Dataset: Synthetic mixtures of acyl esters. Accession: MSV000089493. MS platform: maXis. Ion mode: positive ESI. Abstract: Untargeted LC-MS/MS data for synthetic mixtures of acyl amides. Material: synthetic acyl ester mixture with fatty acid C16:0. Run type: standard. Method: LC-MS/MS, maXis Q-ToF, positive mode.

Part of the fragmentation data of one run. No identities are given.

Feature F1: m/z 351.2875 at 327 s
147.1167 | 66; 161.1370 | 39; 163.1496 | 40; 170.1537 | 44; 171.1170 | 75; 193.0852 | 61; 209.0790 | 36; 212.1984 | 54; 226.2204 | 32; 227.1798 | 35; 261.1820 | 37; 265.1484 | 67; 270.2793 | 100; 291.1547 | 37; 298.3441 | 79; 349.1936 | 56; 351.2905 | 90

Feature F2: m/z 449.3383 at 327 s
149.0417 | 38; 149.1316 | 55; 163.1495 | 38; 169.0483 | 58; 177.1623 | 39; 197.0836 | 52; 237.2234 | 42; 391.1795 | 45; 446.3564 | 86; 447.3210 | 100

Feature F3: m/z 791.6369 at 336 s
153.1275 | 7; 155.1068 | 4; 171.1327 | 5; 181.0849 | 4; 193.0846 | 6; 227.2027 | 4; 326.3437 | 6; 338.3409 | 8; 355.2648 | 4; 357.2788 | 5; 378.2993 | 4; 379.3049 | 4; 391.2832 | 26; 393.2975 | 100; 394.3036 | 26; 395.1661 | 4; 419.3143 | 31; 420.3213 | 11; 421.3289 | 73; 422.3333 | 18; 437.3277 | 5; 451.3442 | 8; 452.3411 | 6; 465.3557 | 27; 466.3557 | 5; 479.3358 | 9; 519.3926 | 4; 789.5271 | 4

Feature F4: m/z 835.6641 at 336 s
163.1481 | 17; 181.1574 | 22; 199.1697 | 21; 203.1271 | 8; 245.2278 | 26; 263.2375 | 40; 264.2405 | 9; 265.2551 | 7; 312.3241 | 7; 338.3430 | 9; 393.2963 | 10; 420.3499 | 7; 421.3328 | 23; 422.3331 | 18; 433.3292 | 57; 434.3358 | 53; 435.3552 | 16; 437.3229 | 36; 438.3250 | 12; 439.1982 | 6; 441.2979 | 17; 451.3423 | 29; 452.3462 | 6; 465.3553 | 100; 466.3589 | 27; 479.3670 | 21; 507.3604 | 11; 833.5590 | 6

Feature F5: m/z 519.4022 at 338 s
153.1272 | 1; 157.1251 | 1; 195.1728 | 1; 219.2083 | 1; 221.0823 | 1; 223.0676 | 1; 225.0410 | 2; 237.2201 | 1; 239.1644 | 1; 267.1528 | 1; 299.0599 | 1; 321.2396 | 40; 322.2449 | 8; 323.2536 | 1; 405.2942 | 1; 517.3794 | 6; 519.4016 | 100

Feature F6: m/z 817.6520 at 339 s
419.3133 | 43; 420.3187 | 12; 421.3291 | 100; 422.3323 | 21; 423.3347 | 2; 451.3410 | 3

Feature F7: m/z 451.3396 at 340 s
151.1478 | 1; 163.1513 | 1; 183.1045 | 2; 197.1145 | 1; 209.0739 | 1; 211.1302 | 2; 221.1484 | 1; 225.1443 | 2; 226.2150 | 2; 235.1293 | 1; 239.1559 | 1; 249.1104 | 1; 253.1737 | 2; 265.1032 | 1; 271.2774 | 1; 277.2164 | 1; 301.1445 | 1; 395.2826 | 1; 413.2619 | 2; 448.3729 | 3; 449.2220 | 1; 449.2528 | 1; 449.3260 | 1; 449.3810 | 2; 451.3401 | 100

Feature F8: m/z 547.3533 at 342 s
147.0180 | 37; 147.1184 | 11; 149.1334 | 12; 163.1503 | 13; 167.1422 | 13; 195.1757 | 13; 197.0771 | 21; 209.0770 | 11; 211.0948 | 21; 223.0919 | 16; 225.1099 | 22; 235.0955 | 11; 237.1449 | 17; 253.1004 | 15; 267.1564 | 32; 268.1640 | 17; 298.3431 | 16; 305.1260 | 19; 355.1689 | 11; 361.1934 | 85; 417.2521 | 25; 419.3080 | 11; 473.3215 | 19; 505.3510 | 11; 545.3376 | 13; 545.4035 | 100

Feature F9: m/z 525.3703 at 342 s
147.1161 | 8; 153.1280 | 10; 155.1094 | 8; 159.1240 | 6; 167.1421 | 6; 171.1367 | 5; 177.1644 | 5; 179.1050 | 6; 185.1268 | 7; 205.0814 | 9; 209.0798 | 5; 223.0974 | 6; 223.1676 | 8; 226.2173 | 8; 237.1176 | 6; 251.1950 | 8; 255.1199 | 6; 267.1138 | 10; 323.2729 | 10; 463.3388 | 9; 489.3517 | 6; 522.4163 | 16; 522.5969 | 100; 523.2285 | 6; 523.3638 | 23; 523.3931 | 23; 523.6035 | 54; 525.3762 | 17

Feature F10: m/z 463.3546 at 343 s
149.1293 | 28; 153.1283 | 30; 167.1431 | 32; 169.0456 | 24; 178.1659 | 26; 195.0986 | 27; 205.1942 | 46; 223.2040 | 35; 237.1039 | 24; 240.2299 | 29; 247.2391 | 55; 265.2535 | 53; 299.0580 | 27; 333.3221 | 24; 423.2788 | 29; 460.2404 | 23; 460.3720 | 45; 461.2873 | 52; 461.3660 | 100

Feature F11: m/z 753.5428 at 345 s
156.1386 | 15; 174.1503 | 7; 209.0796 | 9; 223.2075 | 10; 237.2205 | 10; 295.1160 | 8; 317.1886 | 7; 319.1978 | 11; 326.3461 | 14; 338.3427 | 18; 339.3455 | 8; 353.1232 | 9; 353.1596 | 14; 355.1408 | 7; 355.1720 | 9; 355.2653 | 39; 356.2648 | 9; 357.1505 | 13; 360.3233 | 16; 397.3130 | 15; 413.2605 | 7; 417.3375 | 7; 419.3137 | 19; 420.3443 | 7; 421.3290 | 100; 507.3681 | 11; 508.3661 | 7; 751.4807 | 16

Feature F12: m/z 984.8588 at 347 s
245.1532 | 3; 303.3036 | 5; 321.3147 | 10; 322.3196 | 3; 337.2530 | 4; 338.3420 | 73; 339.3454 | 23; 340.3496 | 3; 355.2633 | 100; 356.2667 | 26; 357.2705 | 4; 373.2739 | 12; 374.2766 | 4

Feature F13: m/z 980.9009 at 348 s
245.1540 | 2; 303.3044 | 6; 321.3156 | 16; 322.3185 | 4; 337.2531 | 4; 338.3421 | 100; 339.3454 | 23; 340.3472 | 3; 355.2637 | 64; 356.2663 | 12; 359.2949 | 4; 373.2736 | 8; 401.3424 | 2; 507.3677 | 3

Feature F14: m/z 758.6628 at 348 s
153.1270 | 12; 156.1371 | 5; 163.1469 | 12; 170.1528 | 26; 181.1600 | 10; 188.1650 | 7; 197.0773 | 5; 198.1853 | 9; 216.1970 | 7; 237.1118 | 4; 255.1196 | 5; 303.3029 | 8; 321.3140 | 9; 326.3397 | 4; 329.1571 | 4; 337.2550 | 5; 338.3417 | 41; 345.1795 | 14; 355.2661 | 6; 360.3282 | 9; 419.3164 | 5; 421.3288 | 100; 422.3272 | 22; 423.1962 | 4; 424.3720 | 6; 433.3352 | 10; 434.3573 | 8; 435.3510 | 4

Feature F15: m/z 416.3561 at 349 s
149.0228 | 19; 149.1305 | 13; 156.1402 | 7; 157.1438 | 7; 163.1491 | 17; 167.1432 | 5; 179.1036 | 6; 183.0622 | 6; 198.1816 | 5; 209.0797 | 4; 209.1928 | 4; 237.1106 | 6; 237.2218 | 6; 247.2462 | 5; 270.2803 | 10; 303.3060 | 13; 321.3134 | 15; 338.3428 | 37; 339.3423 | 13; 340.3574 | 100; 341.3606 | 18; 414.3273 | 13

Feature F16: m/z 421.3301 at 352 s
149.0239 | 35; 151.0711 | 11; 164.1038 | 100; 165.0876 | 12; 165.1080 | 17; 170.1517 | 12; 184.1686 | 32; 191.0660 | 15; 193.0824 | 9; 209.0802 | 11; 235.0951 | 9; 286.2738 | 9; 293.1383 | 11; 298.3072 | 11; 299.3139 | 11; 307.1581 | 11; 340.3575 | 41; 341.3589 | 24; 361.1917 | 9; 419.1653 | 11; 419.2101 | 12; 419.3137 | 27

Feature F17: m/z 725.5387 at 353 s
147.1149 | 2; 160.1328 | 13; 161.1324 | 2; 245.1545 | 5; 247.1715 | 2; 259.1699 | 2; 261.1822 | 2; 286.2711 | 3; 319.2436 | 3; 326.3422 | 19; 327.3443 | 4; 329.1577 | 4; 337.2527 | 5; 355.2630 | 100; 356.2667 | 27; 357.2715 | 4; 373.2737 | 7; 374.2767 | 4; 398.3630 | 9; 405.2989 | 4

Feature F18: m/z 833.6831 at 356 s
419.3145 | 2; 421.3289 | 100; 422.3325 | 27; 423.3365 | 3; 433.3300 | 3; 434.3606 | 10; 435.3450 | 98; 436.3480 | 28; 437.3524 | 4; 465.3536 | 5

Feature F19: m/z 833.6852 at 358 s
419.3132 | 3; 421.3291 | 99; 422.3326 | 26; 423.3349 | 4; 434.3611 | 11; 435.3452 | 100; 436.3482 | 28; 437.3511 | 4

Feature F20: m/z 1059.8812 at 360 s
157.1226 | 5; 239.2366 | 3; 337.2528 | 4; 355.2634 | 100; 356.2672 | 25; 357.2717 | 4; 359.2963 | 2; 373.2736 | 13; 374.2775 | 3; 421.3289 | 2; 579.4233 | 2; 665.5480 | 3

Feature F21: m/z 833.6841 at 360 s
421.3293 | 98; 422.3320 | 27; 423.3357 | 4; 433.3287 | 3; 435.3450 | 100; 436.3484 | 29; 437.3514 | 4

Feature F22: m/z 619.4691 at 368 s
205.1955 | 5; 223.2053 | 39; 224.2090 | 5; 237.2225 | 11; 251.1240 | 23; 289.9429 | 5; 319.2032 | 15; 321.2767 | 9; 329.9578 | 5; 331.9549 | 8; 333.9496 | 5; 351.9570 | 8; 365.1948 | 21; 366.1972 | 5; 393.2958 | 13; 393.9700 | 19; 413.9751 | 12; 415.9713 | 14; 455.9889 | 20; 457.9795 | 6; 465.3157 | 4; 475.9924 | 19; 477.9898 | 38; 507.3660 | 25; 508.3659 | 5; 540.0047 | 100; 541.0062 | 9; 558.0162 | 35

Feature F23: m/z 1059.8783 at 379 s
337.2573 | 4; 355.2636 | 100; 356.2658 | 25; 357.2748 | 5; 373.2744 | 13; 374.2693 | 4; 611.5029 | 2; 621.4386 | 7; 622.4374 | 2; 623.4435 | 2

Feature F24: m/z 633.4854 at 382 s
145.0989 | 9; 149.1322 | 12; 163.1458 | 9; 181.1586 | 8; 199.1476 | 8; 213.1644 | 11; 219.2122 | 19; 223.2057 | 66; 224.2087 | 9; 237.2215 | 95; 238.2221 | 14; 245.1533 | 20; 291.2095 | 20; 317.1848 | 22; 319.2036 | 85; 319.2436 | 10; 320.2085 | 13; 333.2180 | 8; 337.2542 | 25; 338.2579 | 12; 355.2631 | 64; 356.2653 | 22; 357.2719 | 10; 394.4052 | 8; 397.3104 | 100; 398.3150 | 28; 399.3185 | 9; 519.3652 | 8

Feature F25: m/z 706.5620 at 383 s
145.1013 | 3; 149.1314 | 2; 153.1302 | 2; 163.1474 | 3; 171.1173 | 2; 213.1665 | 2; 214.1643 | 2; 223.2065 | 4; 237.2248 | 4; 245.1556 | 4; 282.2777 | 2; 319.2029 | 3; 319.2428 | 3; 324.2773 | 2; 337.2500 | 6; 347.2826 | 2; 355.2632 | 100; 356.2672 | 24; 357.2751 | 3; 359.2942 | 5; 360.2996 | 4; 369.2818 | 4; 373.2732 | 5; 374.2809 | 2; 397.3187 | 4; 411.3251 | 2; 703.5816 | 11; 704.5963 | 5

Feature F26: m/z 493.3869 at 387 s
153.1297 | 2; 156.1358 | 2; 163.1482 | 2; 167.0827 | 3; 167.1446 | 3; 181.1595 | 2; 212.1956 | 3; 219.2115 | 3; 223.2047 | 4; 226.2173 | 6; 237.2247 | 3; 240.1969 | 5; 240.2309 | 13; 241.1805 | 3; 254.2470 | 8; 255.2465 | 2; 256.2642 | 2; 258.2432 | 5; 266.2454 | 2; 268.2628 | 9; 269.2686 | 3; 286.2734 | 3; 435.2342 | 2; 490.4247 | 7; 491.2305 | 2; 491.3672 | 3; 491.4214 | 5; 493.3867 | 100

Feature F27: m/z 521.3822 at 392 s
147.0689 | 2; 149.1344 | 2; 153.1261 | 4; 167.1479 | 2; 197.1156 | 6; 198.1240 | 2; 223.0622 | 2; 225.0469 | 5; 240.2311 | 4; 245.2249 | 4; 265.1422 | 9; 266.1432 | 4; 281.0487 | 3; 299.0633 | 5; 309.2036 | 12; 310.2197 | 2; 322.3073 | 2; 391.2823 | 25; 392.2819 | 5; 393.3045 | 5; 397.3105 | 3; 479.3755 | 2; 518.3816 | 3; 519.3879 | 4; 521.3815 | 100

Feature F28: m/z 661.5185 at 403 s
149.1327 | 11; 163.1473 | 5; 205.1951 | 13; 210.1903 | 5; 219.2131 | 8; 223.2059 | 99; 224.2079 | 22; 237.2207 | 100; 238.2245 | 11; 291.2120 | 13; 305.1863 | 16; 317.1894 | 10; 319.2031 | 66; 320.2050 | 11; 324.3293 | 7; 337.2527 | 8; 338.2592 | 5; 355.2642 | 7; 357.2765 | 7; 369.2794 | 56; 370.2827 | 16; 379.2600 | 8; 384.3258 | 30; 385.3302 | 11; 397.3119 | 5; 402.3383 | 9; 495.2726 | 5; 661.5159 | 6

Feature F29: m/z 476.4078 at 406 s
198.1858 | 4; 220.1712 | 7; 224.1993 | 4; 226.2165 | 8; 240.2367 | 4; 244.2229 | 4; 254.2495 | 11; 473.3412 | 19; 474.3490 | 18; 476.4066 | 100

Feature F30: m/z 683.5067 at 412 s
157.1239 | 6; 221.1146 | 6; 237.1132 | 5; 245.1507 | 13; 337.2570 | 8; 355.2634 | 31; 357.2869 | 5; 359.1923 | 8; 369.1891 | 5; 381.2409 | 5; 395.1681 | 5; 397.3099 | 15; 398.3148 | 5; 401.2454 | 13; 402.2433 | 5; 411.3277 | 17; 425.2538 | 11; 426.3748 | 7; 427.2785 | 21; 443.4023 | 6; 455.3123 | 12; 557.4529 | 7; 641.4545 | 7; 642.4608 | 7; 680.4885 | 10; 681.4501 | 10; 681.5012 | 21; 683.5077 | 100

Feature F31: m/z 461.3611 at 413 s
181.0837 | 5; 347.2858 | 5; 403.2879 | 5; 458.3574 | 19; 459.3333 | 16; 461.3626 | 100

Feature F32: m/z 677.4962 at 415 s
147.0181 | 3; 149.1342 | 3; 167.1435 | 4; 219.2132 | 7; 223.2065 | 3; 237.2208 | 100; 238.2240 | 19; 241.2158 | 2; 251.0882 | 2; 291.2102 | 3; 317.1901 | 4; 319.2032 | 26; 320.2052 | 6; 355.2647 | 6; 369.2774 | 8; 370.2795 | 3; 387.2279 | 2; 557.4525 | 8; 674.5721 | 3; 675.5003 | 9; 677.4875 | 25

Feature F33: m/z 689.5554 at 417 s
145.1006 | 2; 147.1185 | 3; 159.1172 | 4; 161.1315 | 2; 199.1479 | 3; 209.1332 | 3; 211.1493 | 2; 213.1647 | 9; 215.1787 | 3; 221.1538 | 2; 227.1434 | 3; 227.1791 | 3; 245.1529 | 10; 247.1700 | 4; 259.1681 | 3; 261.1852 | 2; 319.2412 | 7; 337.2529 | 16; 338.2555 | 3; 355.2633 | 100; 356.2664 | 30; 357.2764 | 9; 373.2734 | 5; 397.3105 | 38; 398.3152 | 10; 411.3271 | 8; 412.3321 | 3; 415.3228 | 3

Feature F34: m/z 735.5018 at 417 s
177.1652 | 2; 219.2127 | 2; 223.2049 | 11; 237.2220 | 13; 240.2334 | 3; 251.1261 | 13; 254.2466 | 4; 282.2762 | 3; 283.2647 | 4; 307.1477 | 2; 317.1925 | 4; 365.1935 | 38; 366.1979 | 9; 369.2801 | 9; 370.2861 | 2; 379.2615 | 2; 386.3456 | 2; 393.3008 | 8; 479.2603 | 10; 490.3881 | 2; 507.3671 | 18; 508.3728 | 5; 621.4301 | 15; 622.4379 | 9; 732.5527 | 3; 732.6222 | 12; 733.6024 | 5; 735.5040 | 100

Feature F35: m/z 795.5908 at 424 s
159.1161 | 3; 161.1324 | 3; 213.1645 | 5; 227.1811 | 2; 229.1569 | 2; 245.1539 | 11; 246.1556 | 3; 247.1655 | 2; 259.1675 | 2; 289.2161 | 2; 319.2448 | 5; 337.2541 | 18; 338.2573 | 6; 355.2634 | 27; 356.2678 | 6; 397.3102 | 100; 398.3133 | 27; 399.3217 | 6; 415.3225 | 4; 793.5819 | 11

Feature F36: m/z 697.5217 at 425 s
157.1215 | 6; 213.1852 | 3; 263.2359 | 2; 359.1879 | 2; 374.2119 | 2; 401.2463 | 2; 402.2413 | 2; 413.2445 | 3; 427.2652 | 7; 428.2666 | 2; 439.2645 | 2; 441.2835 | 53; 442.2112 | 2; 442.2853 | 17; 443.2946 | 2; 655.4700 | 2; 694.4814 | 3; 694.5281 | 3; 695.4011 | 2; 695.5049 | 11; 695.5337 | 12; 697.5219 | 100

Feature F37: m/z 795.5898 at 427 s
159.1158 | 5; 237.2217 | 8; 245.1534 | 13; 289.2153 | 4; 319.1980 | 6; 319.2401 | 10; 337.2501 | 22; 338.2557 | 8; 355.2634 | 30; 356.2668 | 12; 397.3097 | 100; 398.3136 | 36; 399.3134 | 5; 415.3235 | 7; 792.5667 | 4; 793.5793 | 22

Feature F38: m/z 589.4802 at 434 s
319.2106 | 5; 321.2417 | 4; 335.2172 | 5; 418.2509 | 8; 435.3398 | 3; 474.3135 | 7; 475.3146 | 3; 501.3980 | 3; 530.3834 | 7; 531.3836 | 3; 547.4326 | 4; 587.4594 | 5; 589.4805 | 100

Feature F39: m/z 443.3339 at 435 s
257.2444 | 7; 443.3350 | 100

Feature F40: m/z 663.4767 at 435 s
219.2119 | 7; 223.2002 | 10; 224.2104 | 5; 237.2206 | 17; 238.2252 | 5; 251.1252 | 9; 291.2028 | 5; 293.1718 | 14; 319.2067 | 39; 392.3914 | 8; 397.3124 | 5; 407.2432 | 8; 411.2721 | 11; 412.2737 | 6; 499.3894 | 10; 507.3667 | 6; 533.3822 | 9; 661.4999 | 100; 663.4734 | 70

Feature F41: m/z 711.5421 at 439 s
225.2231 | 2; 357.2725 | 2; 387.2248 | 2; 399.3105 | 1; 441.2861 | 2; 453.2739 | 1; 455.3024 | 50; 456.3066 | 11; 457.3115 | 2; 473.3195 | 2; 474.3187 | 1; 708.4958 | 3; 709.5357 | 3; 711.5404 | 100

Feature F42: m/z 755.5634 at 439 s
485.3115 | 1; 497.3070 | 1; 499.3235 | 33; 500.3277 | 5; 501.3272 | 2; 555.3913 | 1; 752.4480 | 1; 752.5135 | 1; 753.0495 | 1; 753.5476 | 5; 755.5649 | 100

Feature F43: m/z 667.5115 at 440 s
293.1833 | 1; 337.2473 | 1; 383.2408 | 2; 397.2591 | 1; 397.3127 | 3; 411.2719 | 58; 411.3282 | 1; 412.2752 | 12; 413.2768 | 2; 664.4744 | 6; 665.4734 | 3; 665.5270 | 5; 667.5123 | 100

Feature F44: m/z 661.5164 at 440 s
149.1307 | 5; 151.1465 | 5; 163.1456 | 6; 205.1947 | 9; 206.1999 | 5; 209.0809 | 4; 219.2105 | 5; 220.2173 | 3; 223.2062 | 100; 224.2077 | 17; 237.2198 | 66; 238.2270 | 12; 251.1318 | 5; 293.1723 | 7; 305.1905 | 11; 306.1900 | 4; 319.2041 | 17; 384.3323 | 6; 392.3930 | 4; 393.3028 | 5; 407.2373 | 10; 507.3631 | 3; 527.3831 | 5; 541.4004 | 4; 559.4071 | 3; 619.4697 | 4; 659.3610 | 4

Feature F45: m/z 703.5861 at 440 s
145.1043 | 6; 159.1158 | 5; 199.1487 | 7; 211.1477 | 10; 213.1608 | 5; 225.1661 | 6; 227.1446 | 4; 227.1837 | 5; 229.1558 | 5; 237.2198 | 7; 245.1541 | 7; 255.2125 | 6; 265.2520 | 15; 283.2654 | 5; 319.2032 | 5; 319.2431 | 7; 337.2565 | 15; 338.2612 | 4; 355.2629 | 12; 357.2761 | 9; 397.3121 | 54; 398.3163 | 4; 399.3259 | 10; 411.3261 | 68; 412.3268 | 8; 415.3279 | 6; 700.5807 | 4; 701.5315 | 100

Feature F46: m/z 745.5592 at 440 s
213.1674 | 3; 215.1821 | 3; 227.1438 | 3; 229.1587 | 3; 245.1507 | 10; 287.1993 | 3; 319.2430 | 6; 337.2528 | 21; 338.2558 | 6; 355.2624 | 30; 356.2624 | 4; 397.3101 | 100; 398.3117 | 31; 415.3218 | 7; 416.3222 | 4; 742.5869 | 4; 743.5540 | 2; 743.6090 | 3; 745.5580 | 56

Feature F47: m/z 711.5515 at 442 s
387.2274 | 14; 388.2287 | 2; 399.3198 | 3; 455.2486 | 3; 455.3132 | 91; 456.3159 | 19; 457.3190 | 3; 473.3223 | 9; 474.3273 | 3; 709.5037 | 5; 709.5559 | 5; 711.5527 | 100

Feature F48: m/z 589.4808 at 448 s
319.2033 | 2; 477.3897 | 4; 547.4374 | 7; 548.4305 | 4; 589.4805 | 100

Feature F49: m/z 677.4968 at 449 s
223.2056 | 5; 237.2216 | 8; 252.1359 | 4; 283.2635 | 4; 307.1874 | 17; 317.1846 | 4; 319.2062 | 7; 321.2171 | 4; 391.2830 | 8; 393.2875 | 4; 399.3188 | 4; 421.2603 | 11; 422.2586 | 4; 465.3204 | 10; 499.3910 | 4; 507.3671 | 10; 508.3708 | 4; 547.3975 | 10; 548.4061 | 4; 677.4944 | 100

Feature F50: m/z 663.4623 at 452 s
383.1435 | 6; 384.1447 | 5; 439.2030 | 35; 440.2032 | 8; 495.2680 | 100; 496.2690 | 30; 507.3614 | 5; 551.3320 | 57; 552.3309 | 19; 553.3446 | 5; 607.3964 | 32; 608.4008 | 16

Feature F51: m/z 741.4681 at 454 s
283.2604 | 3; 439.2065 | 14; 440.2007 | 5; 455.3099 | 4; 495.2668 | 67; 496.2694 | 30; 551.3288 | 100; 552.3343 | 35; 553.3281 | 6; 607.3930 | 90; 608.3954 | 36; 609.3959 | 11; 663.4528 | 51; 664.4583 | 20; 665.4616 | 7
